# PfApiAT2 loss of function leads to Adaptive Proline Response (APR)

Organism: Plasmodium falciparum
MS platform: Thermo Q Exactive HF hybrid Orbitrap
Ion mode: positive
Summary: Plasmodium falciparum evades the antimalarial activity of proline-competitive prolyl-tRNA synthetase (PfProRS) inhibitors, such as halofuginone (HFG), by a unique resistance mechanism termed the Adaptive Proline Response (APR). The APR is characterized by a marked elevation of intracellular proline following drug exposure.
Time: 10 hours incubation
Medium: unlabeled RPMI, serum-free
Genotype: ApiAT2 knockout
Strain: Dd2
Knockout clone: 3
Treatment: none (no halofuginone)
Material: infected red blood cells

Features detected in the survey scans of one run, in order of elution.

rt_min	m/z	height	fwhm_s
13.54	124.087	2.9e5	2
13.55	215.088	2.8e5	10
13.56	182.985	2.1e6	8
13.56	144.982	4.6e5	19
13.56	113.964	3.3e5	7
13.56	159.969	1.2e6	2
13.57	187.218	3.1e5	2
13.58	118.086	1.0e6	2
13.58	125.986	9.2e5	8
13.58	72.081	8.3e5	7
13.58	186.213	5.7e5	10
13.58	124.087	3.2e5	9
13.59	186.230	5.4e5	21
13.60	102.128	1.5e6	5
13.60	187.218	3.1e5	5
13.63	214.081	2.7e5	4
13.64	147.168	1.9e6	1
13.64	72.081	7.2e5	2
13.64	186.215	5.1e5	5
13.65	186.213	5.3e5	11
13.66	102.128	1.5e6	2
13.66	104.107	2.7e5	21
13.66	203.223	1.9e6	67
13.68	214.079	3.9e5	24
13.68	187.218	2.6e5	2
13.70	72.081	7.7e5	2
13.70	125.986	9.3e5	9
13.70	102.128	1.4e6	4
13.71	187.218	2.6e5	9
13.71	186.233	2.6e5	20
13.72	118.086	1.0e6	2
13.72	72.081	8.1e5	2
13.73	214.100	4.0e5	77
13.74	118.086	8.6e5	3
13.74	124.087	3.0e5	2
13.75	72.081	6.5e5	3
13.77	186.213	4.8e5	9
13.77	83.060	2.7e5	8
13.78	141.958	1.8e6	7
13.78	186.215	3.8e5	4
13.78	118.086	8.4e5	5
13.80	215.088	2.7e5	1
13.80	72.081	4.3e5	5
13.81	214.080	3.6e5	28
13.82	756.999	3.3e5	1
13.82	215.088	2.7e5	2
13.85	757.500	4.6e5	1
13.88	214.081	2.9e5	9
13.88	798.367	2.7e5	2
13.88	758.448	3.0e5	4
13.90	798.526	3.2e5	2
13.90	796.209	2.9e5	1
13.91	722.237	3.0e5	2
13.91	759.396	2.9e5	3
13.92	688.409	5.4e5	3
13.92	756.350	3.2e5	2
13.92	757.697	3.0e5	2
13.93	799.261	2.8e5	5
13.93	688.865	2.8e5	2
13.94	759.349	2.9e5	6
13.94	722.572	2.8e5	2
13.94	722.429	3.6e5	5
13.94	719.144	3.4e5	2
13.94	794.786	3.3e5	5
13.94	720.428	3.0e5	2
13.95	794.573	3.5e5	2
13.95	758.397	3.9e5	2
13.96	688.363	5.5e5	2
13.96	722.381	3.6e5	5
13.96	689.499	3.6e5	4
13.96	754.996	3.2e5	2
13.96	755.596	2.6e5	2
13.96	765.504	2.6e5	2
13.96	758.348	4.9e5	3
13.96	798.524	3.3e5	6
13.97	798.051	3.9e5	2
13.97	720.664	3.8e5	1
13.97	798.208	3.5e5	2
13.97	756.198	3.0e5	4
13.97	756.638	2.6e5	3
13.97	658.783	4.1e5	6
13.97	659.565	3.0e5	1
13.98	756.497	7.5e5	1
13.98	755.046	5.0e5	2
13.98	757.697	2.8e5	2
13.98	797.577	2.6e5	5
13.98	757.648	5.4e5	2
13.98	758.498	4.2e5	4
13.98	797.632	3.2e5	2
13.99	799.210	3.1e5	2
13.99	794.733	2.9e5	2
13.99	718.426	2.6e5	6
13.99	797.051	3.0e6	9
13.99	756.349	4.3e5	3
13.99	795.416	3.3e5	2
14.00	689.590	3.3e5	2
14.00	757.798	2.9e5	6
14.00	721.047	6.6e5	2
14.00	756.446	6.3e5	1
14.00	758.297	5.5e5	3
